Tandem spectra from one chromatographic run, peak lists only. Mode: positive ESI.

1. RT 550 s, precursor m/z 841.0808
87.0465; 308
145.0878; 115
183.0577; 131
226.9509; 573
229.1428; 105
337.1046; 127
357.1928; 123
371.2406; 101
603.4006; 111
792.0303; 191
792.5397; 138
820.5526; 975
821.0652; 747
821.5538; 281
822.0878; 101
837.2172; 142
839.5243; 99
841.0815; 1000

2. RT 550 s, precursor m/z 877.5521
873.6053; 806
874.1072; 1000
874.6084; 621
875.1089; 280
875.6130; 89

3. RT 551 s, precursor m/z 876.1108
872.5973; 39
873.1001; 51
873.6054; 1000
874.1075; 954
874.6102; 532

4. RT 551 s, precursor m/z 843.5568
81.0304; 8
87.0437; 41
226.9530; 12
313.1936; 8
768.5330; 8
791.5325; 13
792.0415; 10
797.5598; 9
798.0620; 10
815.0310; 8
820.5572; 70
821.0552; 53
821.5546; 34
822.0654; 9
841.0818; 81
841.5775; 91
841.8304; 9
843.5577; 1000

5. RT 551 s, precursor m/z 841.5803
87.0445; 358
226.9500; 293
313.2025; 67
476.2877; 80
566.8878; 87
770.5367; 93
778.5610; 68
791.5468; 196
792.0327; 79
797.5508; 174
798.0568; 88
820.5518; 806
821.0602; 1000
821.5615; 384
822.0472; 171
822.5739; 78
839.5836; 98
841.5800; 721

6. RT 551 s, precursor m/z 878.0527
843.5538; 53
844.0626; 38
873.6058; 315
874.1074; 1000
874.6083; 654
875.1096; 298
875.6118; 85

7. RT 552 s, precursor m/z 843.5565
87.0429; 27
200.9502; 6
226.9525; 10
430.9243; 5
589.3488; 6
785.7733; 6
791.5342; 11
792.0452; 14
792.5338; 8
814.5483; 10
820.5521; 52
821.0510; 55
821.5604; 25
822.0664; 16
838.6248; 6
841.0821; 85
841.5798; 103
843.5573; 1000

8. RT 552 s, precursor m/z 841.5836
87.0432; 304
158.9624; 112
184.8874; 80
200.9513; 90
226.9510; 238
430.8900; 64
534.3456; 65
540.8769; 65
791.5288; 122
792.0342; 164
798.0524; 133
798.5646; 84
820.5599; 1000
821.0527; 868
821.5588; 284
822.0538; 257
839.4951; 65
841.5886; 512

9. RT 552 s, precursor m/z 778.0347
152.1643; 79
158.9598; 79
200.9574; 93
216.9231; 83
226.9467; 261
293.0168; 64
430.9163; 79
474.6504; 64
504.1357; 87
641.4487; 64
756.5063; 93
757.0370; 96
774.2097; 79
774.7885; 106
775.0512; 136
775.5554; 95
776.5275; 125
778.0372; 1000

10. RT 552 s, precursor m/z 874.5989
226.9528; 16
313.1952; 11
430.9161; 16
447.2881; 13
448.2911; 16
621.4125; 16
679.4644; 14
737.5002; 14
738.5096; 13
843.5598; 89
844.0601; 42
844.5439; 11
871.1294; 55
871.6223; 91
872.1316; 26
872.5971; 78
873.0974; 76
874.6080; 1000

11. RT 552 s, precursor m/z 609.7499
226.9470; 96
236.0153; 45
313.0292; 42
331.2179; 49
336.9323; 99
337.9368; 77
338.1103; 51
343.1797; 42
474.9917; 57
567.7473; 45
590.0699; 251
590.3957; 259
590.7365; 106
591.0837; 63
591.3736; 82
594.0821; 59
605.2057; 45
609.7525; 1000

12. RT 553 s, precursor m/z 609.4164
81.0301; 44
226.9499; 74
247.8354; 34
267.1803; 80
273.1886; 64
275.1978; 33
313.1921; 47
336.9300; 54
337.1148; 37
473.8455; 37
545.3452; 34
590.0566; 176
590.1125; 54
590.4063; 115
590.7416; 71
591.0532; 36
606.3887; 65
609.4143; 1000

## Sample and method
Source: Homo sapiens
Mass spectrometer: maXis
Study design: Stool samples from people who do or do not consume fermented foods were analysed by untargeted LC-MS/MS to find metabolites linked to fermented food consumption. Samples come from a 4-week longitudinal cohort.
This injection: material: feces
Dataset: Danone fermentation study
